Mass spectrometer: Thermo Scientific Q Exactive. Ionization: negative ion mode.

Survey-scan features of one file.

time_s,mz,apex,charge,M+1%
1027,595.993,2.1e5,-,-
1027,512.987,9.3e5,-,-
1027,347.021,6.0e5,-,-
1027,554.991,3.9e5,-,-
1027,468.640,2.1e5,-,-
1027,291.008,1.3e6,-,-
1027,222.893,8.2e5,-,-
1027,304.820,6.2e5,-,-
1027,106.041,6.0e5,-,-
1027,647.972,3.6e5,-,-
1027,292.003,2.3e5,-,-
1027,741.980,1.9e5,-,-
1027,904.984,3.9e5,-,-
1027,386.735,3.3e5,-,-
1028,386.782,1.0e6,-,-
1028,209.004,1.0e6,-,-
1028,583.483,4.8e5,-,-
1028,833.484,4.3e5,-,-
1028,639.956,3.6e5,-,-
1028,183.014,3.2e5,-,-
1028,732.015,2.9e5,-,-
1028,607.471,2.4e5,-,-
1028,524.967,4.5e5,-,-
1028,468.704,4.3e5,-,-
1028,616.987,4.3e5,-,-
1028,885.966,3.4e5,-,-
1028,630.959,2.9e5,-,-
1028,722.462,2.7e5,-,-
1028,179.976,2.6e5,-,-
1028,97.027,2.6e5,-,-
1028,550.618,2.0e5,-,-
1028,387.315,3.2e5,-,-
1028,927.967,2.4e5,-,-
1028,759.470,2.3e5,-,-
1029,602.977,4.3e5,-,-
1029,120.035,3.8e5,-,-
1029,881.973,2.6e5,-,-
1029,903.508,2.4e5,-,-
1029,459.095,2.1e5,-,-
1029,822.981,6.3e5,-,-
1029,82.003,5.9e5,-,-
1029,606.971,3.8e5,-,-
1029,521.970,3.7e5,-,-
1029,553.960,3.4e5,-,-
1029,447.967,3.1e5,-,-
1029,258.987,3.0e5,-,-
1029,636.493,2.9e5,-,-
1029,78.959,1.2e6,-,-
1029,628.477,4.8e5,2,58
1029,665.986,2.5e5,-,-
1029,778.936,2.4e5,-,-
1029,934.954,2.3e5,-,-
1030,860.996,5.9e5,-,-
1030,561.975,3.9e5,-,-
1030,483.966,2.6e5,-,-
1030,570.986,2.3e5,-,-
1030,633.980,2.3e5,-,-
1030,118.970,9.7e5,-,-
1030,669.479,6.2e5,-,-
1030,603.973,5.2e5,-,-
1030,676.965,4.7e5,-,-
1030,198.976,4.5e5,-,-
1030,505.473,3.7e5,-,-
1030,554.490,3.6e5,2,107
1030,763.463,3.2e5,-,-
1030,636.995,2.8e5,-,-
1030,131.083,7.6e5,-,-
1030,106.041,4.6e5,-,-
1030,386.732,4.0e5,-,-
1030,263.149,3.0e5,-,-
1030,82.003,6.3e5,-,-
1031,223.148,7.7e5,-,-
1031,142.321,2.8e5,-,-
1031,139.729,2.5e5,-,-
1031,142.324,2.4e5,-,-
1031,142.074,6.8e5,-,-
1031,387.321,3.5e5,-,-
1031,967.968,2.5e5,-,-
1031,305.229,6.4e5,-,-
1031,595.492,4.6e5,-,-
1031,97.027,2.6e5,-,-
1032,534.981,4.1e5,-,-
1032,802.954,3.2e5,-,-
1032,488.984,2.2e5,-,-
1032,685.976,4.8e5,-,-
1032,471.985,4.8e5,-,-
1032,429.024,4.5e5,-,-
1032,927.469,2.9e5,-,-
1033,610.970,1.3e6,-,-
1033,586.975,1.2e6,2,42
1033,141.066,1.1e6,-,-
1033,545.972,1.0e6,-,-
1033,222.892,8.9e5,-,-
1033,304.817,6.9e5,-,-
1033,628.477,6.1e5,-,-
1033,803.963,5.1e5,1,57
1033,792.979,3.3e5,-,-
1033,606.971,3.2e5,-,-
1033,751.979,3.2e5,-,-
1033,794.966,3.1e5,-,-
1033,778.935,2.3e5,-,-
1033,594.990,1.2e6,-,-
1033,710.481,8.8e5,-,-
1033,763.962,3.1e5,-,-
1033,669.969,2.9e5,-,-
1033,493.995,1.0e6,-,-
1033,741.006,4.3e5,-,-
1033,386.731,4.1e5,-,-
1033,710.974,3.5e5,-,-
1034,127.997,1.5e6,-,-
1034,141.145,8.6e5,-,-
1034,141.967,6.0e5,-,-
1034,721.959,4.6e5,-,-
1034,759.468,3.5e5,-,-
1034,563.515,3.1e5,-,-
1034,712.964,3.0e5,-,-
1034,845.465,2.7e5,-,-
1034,699.000,5.5e5,-,-
1034,874.485,5.5e5,-,-
1034,594.962,5.1e5,-,-
1034,636.018,3.5e5,-,-
1034,554.490,3.3e5,-,-
1034,624.980,3.1e5,-,-
1034,606.943,3.0e5,-,-
1034,529.986,2.8e5,-,-
1034,444.985,2.6e5,-,-
1034,615.955,2.6e5,-,-
1034,718.467,3.8e5,-,-
1034,537.017,3.4e5,-,-
1034,331.000,2.7e5,-,-
1034,116.929,2.2e5,-,-
1034,668.977,1.5e6,-,-
1034,635.992,6.4e5,-,-
1034,886.466,3.4e5,-,-
1034,756.541,3.4e5,-,-
1034,377.092,3.1e5,-,-
1034,677.466,2.7e5,-,-
1034,262.878,2.4e5,-,-
1035,616.998,6.5e5,-,-
1035,223.122,5.8e5,-,-
1035,305.187,4.9e5,-,-
1035,915.486,3.4e5,-,-
1035,636.043,2.6e5,-,-
1035,550.624,2.6e5,-,-
1035,763.463,2.5e5,-,-
1035,635.015,1.6e6,-,-
1035,386.789,1.2e6,-,-
1035,844.964,1.1e6,-,-
1035,223.148,8.6e5,-,-
1035,468.712,5.3e5,-,-
1035,226.028,3.0e5,-,-
1035,681.960,3.0e5,-,-
1035,697.957,2.4e5,-,-
1035,387.321,4.2e5,-,-
1036,885.966,5.1e5,-,-
1036,800.471,4.5e5,-,-
1036,676.994,2.8e5,-,-
1036,604.475,2.6e5,-,-
1036,140.009,2.4e5,-,-
1036,914.986,5.3e5,-,-
1036,845.963,3.3e5,-,-
1036,767.985,2.6e5,-,-
1036,808.983,2.4e5,-,-
1036,553.989,1.2e6,-,-
1036,198.976,4.9e5,-,-
1036,562.972,4.2e5,-,-
1036,797.543,3.0e5,-,-
1037,222.894,8.9e5,-,-
1037,778.993,8.5e5,-,-
1037,561.976,4.1e5,-,-
1037,462.938,3.4e5,-,-
1037,591.971,3.0e5,-,-
1037,345.221,2.7e5,-,-
1037,282.975,2.1e5,-,-
1037,696.990,1.3e6,-,-
1037,304.822,7.8e5,-,-
1037,280.979,6.2e5,-,-
1037,840.970,4.9e5,-,-
1037,583.482,4.7e5,-,-
1037,587.475,4.6e5,-,-
1037,852.952,4.6e5,-,-
1037,643.979,4.5e5,-,-
1037,592.029,4.5e5,-,-
1037,911.496,3.1e5,-,-
1037,570.959,3.0e5,-,-
1037,575.495,1.5e6,-,-
1037,144.024,4.9e5,-,-
1037,829.991,2.9e5,-,-
1037,488.984,2.6e5,-,-
1037,222.890,8.2e5,-,-
1037,362.982,5.3e5,-,-
1038,455.014,5.9e5,-,-
1038,141.967,5.0e5,-,-
1038,305.229,7.9e5,-,-
1038,82.003,7.3e5,-,-
1038,387.320,4.4e5,-,-
1038,729.975,2.9e5,-,-
1038,140.889,9.6e5,-,-
1038,106.041,8.8e5,-,-
1038,838.544,3.6e5,-,-
